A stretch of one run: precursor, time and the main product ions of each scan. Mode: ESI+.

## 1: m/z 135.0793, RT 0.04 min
84.0319/0.09
91.0542/0.05
93.0448/1.00
94.0526/0.91
95.0558/0.06
95.0605/0.05
135.0795/0.64

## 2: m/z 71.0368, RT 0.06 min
55.0186/0.19
55.0547/1.00
57.0555/0.04
57.0582/0.23
71.0333/0.08
71.0374/0.40

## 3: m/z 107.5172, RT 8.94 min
67.9352/0.20
77.0018/0.05
85.0069/0.11
86.0064/1.00
95.0117/0.19
97.0089/0.15

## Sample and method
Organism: Mus musculus
Mass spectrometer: Q-Exactive
Study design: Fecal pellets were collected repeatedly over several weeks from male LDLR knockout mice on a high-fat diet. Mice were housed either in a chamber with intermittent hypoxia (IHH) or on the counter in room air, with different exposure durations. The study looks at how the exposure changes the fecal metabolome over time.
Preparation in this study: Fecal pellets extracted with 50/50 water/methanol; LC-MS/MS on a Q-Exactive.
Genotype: LDLR knockout
Material: feces
Extract: 50/50 water/methanol
Setting: In chamber
Medium: high-fat diet
Time: collection 3
Dose: 8 weeks
Latitude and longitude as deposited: 32.84 N, 117.26 W
Cage: 1
Treatment: intermittent hypoxia (IHH)
Study: Mouse Fecal Metabolites
